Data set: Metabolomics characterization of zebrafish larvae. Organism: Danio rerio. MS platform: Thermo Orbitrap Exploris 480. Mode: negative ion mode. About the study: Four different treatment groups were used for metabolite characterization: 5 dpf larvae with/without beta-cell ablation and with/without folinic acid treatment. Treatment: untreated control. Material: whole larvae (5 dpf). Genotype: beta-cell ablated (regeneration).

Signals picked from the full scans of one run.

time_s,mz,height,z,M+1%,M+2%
430,794.157,3.9e5,-,-,-
430,117.075,3.4e5,-,-,-
430,499.051,2.5e5,-,-,-
430,257.078,2.3e5,-,-,-
430,395.071,2.2e5,-,-,-
430,793.155,1.8e5,-,-,-
430,112.040,1.5e5,-,-,-
430,286.978,1.4e5,-,-,-
430,565.121,1.1e5,-,-,-
430,71.014,1.0e5,-,-,-
430,350.053,9.6e4,-,-,-
430,206.011,8.1e4,-,-,-
430,287.064,8.0e4,-,-,-
430,399.189,7.7e4,-,-,-
430,187.010,7.5e4,-,-,-
431,156.030,5.6e5,-,-,-
431,181.058,4.0e5,-,-,-
431,175.038,3.4e5,-,-,-
432,121.082,2.9e5,-,-,-
432,154.018,1.6e5,-,-,-
432,349.089,1.4e5,-,-,-
432,300.062,6.5e5,-,-,-
432,151.043,5.3e5,-,-,-
432,317.086,4.5e5,-,-,-
432,88.004,4.0e5,-,-,-
432,399.680,3.3e5,2,36,-
432,473.225,3.1e5,-,-,-
432,227.091,2.8e5,-,-,-
432,302.099,2.1e5,-,-,-
432,243.062,1.7e5,-,-,-
432,273.966,1.6e5,-,-,-
432,212.060,1.5e5,-,-,-
432,376.120,1.5e5,-,-,-
432,304.061,1.3e5,-,-,-
432,138.971,1.3e5,-,-,-
432,83.025,1.2e5,-,-,-
432,350.094,9.3e4,-,-,-
432,154.051,8.8e4,-,-,-
432,166.018,8.6e4,-,-,-
432,250.058,7.6e4,-,-,-
432,146.082,6.9e4,-,-,-
433,392.673,3.8e5,2,48,-
433,115.004,2.8e5,-,-,-
433,359.156,2.6e5,-,-,-
433,299.103,2.0e5,-,-,-
433,264.036,1.7e5,-,-,-
433,110.985,1.6e5,-,-,-
433,260.969,1.5e5,-,-,-
433,553.262,1.2e5,-,-,-
433,177.040,8.4e4,-,-,-
433,111.020,7.9e4,-,-,-
433,218.073,7.2e4,-,-,-
434,147.030,5.6e5,-,-,-
434,129.019,4.0e5,-,-,-
434,345.079,3.6e5,-,-,-
434,456.209,3.0e5,1,26,-
434,362.115,2.9e5,-,-,-
434,89.036,2.6e5,-,-,-
434,459.209,2.4e5,-,-,-
434,429.087,2.2e5,-,-,-
434,285.073,2.0e5,-,-,-
434,370.137,1.9e5,-,-,-
434,700.150,1.9e5,-,-,-
434,399.046,1.7e5,-,-,-
434,858.052,1.7e5,3,184,-
434,219.015,1.6e5,-,-,-
434,786.353,1.6e5,-,-,-
434,173.093,1.6e5,-,-,-
434,873.393,1.6e5,3,208,-
434,342.167,1.4e5,-,-,-
434,249.059,1.4e5,-,-,-
434,251.054,1.1e5,-,-,-
434,379.111,1.1e5,-,-,-
434,528.231,1.1e5,-,-,-
434,351.102,1.0e5,-,-,-
434,376.190,1.0e5,-,-,-
434,245.088,9.3e4,-,-,-
434,115.015,8.6e4,-,-,-
434,129.056,7.6e4,-,-,-
434,180.061,7.4e4,-,-,-
434,182.085,5.7e4,-,-,-
434,223.046,6.6e5,-,-,-
434,347.049,5.8e5,-,-,-
434,701.154,4.9e5,-,-,-
434,165.040,4.1e5,-,-,-
434,448.590,4.0e5,-,-,-
434,388.172,3.5e5,-,-,-
434,316.035,3.4e5,-,-,-
434,476.092,3.2e5,-,-,-
434,549.230,3.2e5,-,-,-
434,677.330,3.2e5,-,-,-
434,492.713,2.9e5,2,78,-
434,283.022,2.9e5,-,-,-
434,309.110,2.8e5,-,-,-
434,419.702,2.6e5,2,27,-
434,298.024,2.5e5,-,-,-
434,272.161,2.3e5,-,-,-
434,349.070,2.1e5,-,-,-
434,301.119,2.1e5,-,-,-
434,448.088,1.8e5,-,-,-
434,345.051,1.8e5,-,-,-
434,471.209,1.5e5,-,-,-
434,278.052,1.5e5,-,-,-
434,387.595,1.5e5,-,-,-
434,287.020,1.5e5,-,-,-
434,554.246,1.5e5,-,-,-
434,103.004,1.5e5,-,-,-
434,585.252,1.5e5,-,-,-
434,271.108,1.4e5,-,-,-
434,316.152,1.4e5,-,-,-
434,676.327,1.2e5,-,-,-
434,351.057,1.2e5,-,-,-
434,521.149,1.1e5,-,-,-
434,433.593,1.1e5,-,-,-
434,544.263,9.5e4,-,-,-
434,277.086,9.4e4,-,-,-
434,374.157,8.9e4,-,-,-
434,256.089,8.4e4,-,-,-
434,159.030,8.4e4,-,-,-
434,176.020,6.9e4,-,-,-
434,536.126,6.4e4,-,-,-
434,111.009,6.3e4,-,-,-
435,313.995,4.8e5,-,-,-
435,485.705,4.6e5,2,38,-
435,360.071,4.5e5,-,-,-
435,218.034,3.4e5,-,-,-
435,136.024,2.8e5,-,-,-
435,475.130,2.7e5,-,-,-
435,360.178,1.9e5,-,-,-
435,380.023,1.7e5,-,-,-
435,312.558,1.6e5,-,-,-
435,356.182,1.5e5,-,-,-
435,325.055,1.4e5,-,-,-
435,464.202,1.4e5,-,-,-
435,297.016,1.2e5,-,-,-
435,411.576,1.1e5,-,-,-
435,391.122,1.0e5,-,-,-
435,214.055,9.0e4,-,-,-
435,421.587,8.9e4,-,-,-
435,373.100,8.8e4,-,-,-
435,409.924,8.0e4,-,-,-
435,628.056,7.5e4,-,-,-
435,250.964,7.1e4,-,-,-
435,105.019,6.8e4,-,-,-
435,257.007,6.2e4,-,-,-
436,393.129,4.9e5,-,-,-
436,344.015,4.3e5,-,-,-
436,519.064,3.7e5,-,-,-
436,376.064,3.6e5,-,-,-
436,394.038,3.6e5,-,-,-
436,625.119,3.6e5,-,-,-
436,457.194,3.2e5,2,37,-
436,310.036,3.1e5,-,-,-
436,412.078,2.8e5,-,-,-
436,98.972,2.7e5,-,-,-
436,331.947,2.6e5,-,-,-
436,412.112,2.6e5,-,-,-
436,381.108,2.2e5,-,-,-
436,404.976,2.2e5,-,-,-
436,567.141,1.9e5,-,-,-
436,534.083,1.7e5,-,-,-
436,112.986,1.6e5,-,-,-
436,303.036,1.6e5,-,-,-
436,843.715,1.5e5,3,97,-
436,176.949,1.5e5,-,-,-
436,178.945,1.4e5,-,-,-
436,231.968,1.3e5,-,-,-
436,334.120,1.3e5,-,-,-
436,216.978,9.9e4,-,-,-
436,119.017,9.7e4,-,-,-
436,172.958,8.2e4,-,-,-
436,363.020,4.0e5,-,-,-
436,347.013,3.5e5,-,-,-
436,347.025,3.4e5,-,-,-
436,249.978,2.9e5,-,-,-
436,174.005,2.8e5,-,-,-
436,342.000,2.7e5,-,-,-
436,382.039,2.6e5,-,-,-
436,182.013,2.6e5,-,-,-
436,156.997,2.5e5,-,-,-
436,517.013,2.3e5,-,-,-
436,169.994,2.2e5,-,-,-
436,233.963,1.9e5,-,-,-
436,254.004,1.3e5,-,-,-
436,392.126,1.2e5,-,-,-
436,515.138,1.1e5,2,84,-
436,243.099,1.0e5,-,-,-
436,530.247,9.9e4,-,-,-
436,237.008,7.1e4,-,-,-
436,305.019,6.0e4,-,-,-
436,142.051,5.6e4,-,-,-
437,452.223,6.5e5,-,-,-
437,413.043,5.7e5,-,-,-
437,507.061,4.5e5,-,-,-
437,271.926,3.9e5,-,-,-
437,327.984,3.8e5,1,22,-
437,377.166,3.2e5,-,-,-
437,285.945,3.2e5,-,-,-
437,134.048,2.8e5,-,-,-
437,168.991,2.5e5,-,-,-
437,263.071,2.3e5,-,-,-
437,451.220,2.3e5,-,-,-
437,120.070,1.6e5,-,-,-
437,115.059,1.4e5,-,-,-
437,368.059,1.3e5,-,-,-
437,295.094,1.0e5,-,-,-
437,461.128,9.9e4,-,-,-
437,116.983,9.7e4,-,-,-
437,546.241,9.0e4,-,-,-
437,336.058,8.8e4,-,-,-
437,158.939,6.6e4,-,-,-
438,333.049,5.8e5,-,-,-
438,195.051,5.3e5,-,-,-
438,479.085,4.4e5,-,-,-
438,491.106,3.6e5,-,-,-
438,259.076,3.4e5,-,-,-
438,297.086,3.3e5,-,-,-
438,323.029,3.0e5,-,-,-
438,358.084,3.0e5,-,-,-
438,392.565,2.0e5,-,-,-
438,440.080,2.0e5,-,-,-
438,412.040,1.2e5,-,-,-
438,687.285,1.2e5,-,-,-
438,332.046,9.5e4,-,-,-
438,361.061,5.9e5,-,-,-
438,140.987,3.7e5,-,-,-
438,120.032,3.4e5,-,-,-
438,325.068,3.3e5,-,-,-
438,272.089,2.4e5,-,-,-
438,347.040,2.4e5,-,-,-
438,373.173,2.2e5,-,-,-
438,341.083,2.1e5,-,-,-
438,244.130,1.9e5,-,-,-
438,268.983,1.7e5,-,-,-
438,402.020,1.6e5,-,-,-
438,301.145,1.6e5,-,-,-
438,147.959,1.3e5,-,-,-
438,80.002,1.3e5,-,-,-
438,176.943,1.2e5,-,-,-
438,490.096,1.2e5,-,-,-
438,294.119,1.1e5,-,-,-
439,285.114,6.1e5,-,-,-
439,432.030,5.0e5,-,-,-
439,367.955,3.2e5,-,-,-
439,186.992,3.1e5,-,-,-
439,316.091,2.6e5,-,-,-
439,209.030,2.3e5,-,-,-
439,357.081,2.2e5,-,-,-
439,320.092,2.0e5,-,-,-
439,254.959,1.9e5,-,-,-
439,268.974,1.9e5,-,-,-
439,246.118,1.9e5,-,-,-
439,168.982,1.6e5,-,-,-
439,425.046,1.4e5,-,-,-
439,163.025,1.3e5,-,-,-
439,95.014,9.2e4,-,-,-
439,360.130,9.1e4,-,-,-
439,174.953,8.6e4,-,-,-
440,416.075,6.6e5,-,-,-
440,193.035,6.1e5,-,-,-
440,154.064,5.7e5,-,-,-
440,98.974,4.9e5,-,-,-
440,326.989,4.7e5,-,-,-
440,285.973,4.3e5,-,-,-
440,336.131,4.2e5,-,-,-
440,212.033,4.1e5,-,-,-
440,285.069,4.1e5,-,-,-
440,509.066,3.8e5,-,-,-
440,332.006,3.6e5,-,-,-
440,491.055,3.4e5,-,-,-
440,332.123,3.3e5,-,-,-
440,673.269,2.9e5,-,-,-
440,326.109,2.9e5,-,-,-
440,529.134,2.2e5,-,-,-
440,267.962,2.2e5,-,-,-
440,517.112,2.1e5,-,-,-
440,233.025,1.3e5,-,-,-
440,431.026,1.1e5,-,-,-
440,390.092,5.0e5,-,-,-
440,289.995,4.8e5,-,-,-
440,215.033,4.7e5,-,-,-
440,133.046,4.3e5,-,-,-
440,283.104,3.1e5,-,-,-
440,147.043,2.9e5,-,-,-
440,381.638,1.6e5,-,-,-
441,714.995,3.6e5,-,-,-
441,382.140,2.1e5,-,-,-
441,216.051,2.1e5,-,-,-
441,96.995,1.2e5,-,-,-
441,396.113,1.1e5,-,-,-
442,96.964,6.1e5,-,-,-
442,120.981,5.3e5,-,-,-
442,245.097,4.8e5,-,-,-
442,142.975,3.0e5,-,-,-
442,226.057,2.9e5,-,-,-
442,149.046,2.5e5,-,-,-
442,167.066,5.4e5,-,-,-
442,118.041,5.2e5,-,-,-
442,709.124,4.9e5,-,-,-
442,334.880,4.7e5,-,-,-
442,198.983,4.7e5,-,-,-
442,211.026,4.6e5,-,-,-
442,257.142,3.8e5,-,-,-
442,105.038,3.8e5,-,-,-
442,184.073,3.8e5,-,-,-
442,581.089,3.5e5,-,-,-
442,149.055,3.3e5,-,-,-
442,610.144,3.2e5,-,-,-
442,807.101,3.2e5,-,-,-
442,131.035,3.1e5,-,-,-
442,284.041,3.0e5,-,-,-
442,285.058,2.7e5,-,-,-
442,176.928,2.3e5,-,-,-
442,822.182,2.2e5,-,-,-
442,196.062,2.1e5,-,-,-
442,130.062,1.9e5,-,-,-
442,420.025,1.4e5,-,-,-
442,226.176,1.3e5,-,-,-
443,143.035,6.6e5,-,-,-
443,75.535,4.5e5,-,-,-
443,74.024,4.4e5,-,-,-
443,123.048,3.4e5,-,-,-
443,87.009,3.2e5,-,-,-
443,440.038,2.9e5,-,-,-
443,360.142,2.7e5,-,-,-
444,97.959,3.6e5,-,-,-
444,397.102,3.6e5,-,-,-
444,88.040,3.5e5,-,-,-
444,429.163,3.3e5,-,-,-
444,400.652,2.9e5,-,-,-
444,604.275,2.7e5,-,-,-
444,402.099,6.5e5,-,-,-
444,419.033,4.5e5,-,-,-
444,197.102,4.5e5,-,-,-
444,238.128,3.7e5,-,-,-
444,523.999,3.1e5,-,-,-
444,324.117,2.9e5,-,-,-
444,241.012,2.8e5,-,-,-
444,668.704,2.0e5,-,-,-
444,428.027,1.9e5,-,-,-
444,254.949,1.6e5,-,-,-
445,485.113,6.5e5,-,-,-
445,367.086,5.6e5,-,-,-
445,579.027,5.4e5,-,-,-
445,549.109,5.1e5,-,-,-
445,572.114,4.3e5,-,-,-
445,216.928,3.9e5,-,-,-
445,294.041,3.9e5,-,-,-
445,432.042,3.9e5,-,-,-
445,287.129,3.8e5,-,-,-
445,348.105,3.8e5,-,-,-
445,554.618,3.7e5,-,-,-
445,770.118,3.6e5,-,-,-
445,475.143,3.6e5,-,-,-
445,247.093,3.6e5,-,-,-
445,314.905,3.3e5,-,-,-
445,258.038,3.0e5,-,-,-
445,351.091,2.9e5,-,-,-
445,618.712,2.8e5,-,-,-
445,694.042,2.6e5,-,-,-
446,390.900,5.3e5,-,-,-
446,137.041,4.7e5,-,-,-
446,294.928,2.2e5,-,-,-
446,242.123,2.0e5,-,-,-
446,604.069,1.8e5,-,-,-
446,266.055,6.2e5,-,-,-
446,246.073,3.6e5,-,-,-
446,186.965,3.4e5,-,-,-
446,886.104,2.4e5,-,-,-
446,321.087,2.4e5,-,-,-
446,413.043,2.2e5,-,-,-
446,184.002,1.7e5,-,-,-
446,275.017,1.6e5,-,-,-
446,96.945,1.2e5,-,-,-
447,689.149,6.0e5,-,-,-
447,412.869,5.4e5,-,-,-
447,787.126,4.8e5,-,-,-
447,414.034,4.6e5,-,-,-
447,96.975,3.9e5,-,-,-
447,318.143,3.6e5,-,-,-
447,387.010,3.6e5,-,-,-
447,274.104,3.4e5,-,-,-
447,254.123,3.0e5,-,-,-
447,442.017,2.7e5,-,-,-
447,505.012,2.4e5,-,-,-
447,314.893,2.1e5,-,-,-
447,688.145,1.8e5,-,-,-
447,330.880,1.7e5,-,-,-
447,517.199,1.5e5,-,-,-
447,333.108,1.3e5,-,-,-
447,313.995,1.2e5,-,-,-
447,205.035,1.1e5,-,-,-
448,540.054,5.6e5,-,-,-
448,625.934,4.3e5,-,-,-
448,603.966,3.7e5,-,-,-
448,344.006,3.4e5,-,-,-
448,243.099,3.2e5,-,-,-
448,209.030,3.1e5,-,-,-
448,205.989,2.8e5,-,-,-
448,276.937,2.8e5,-,-,-
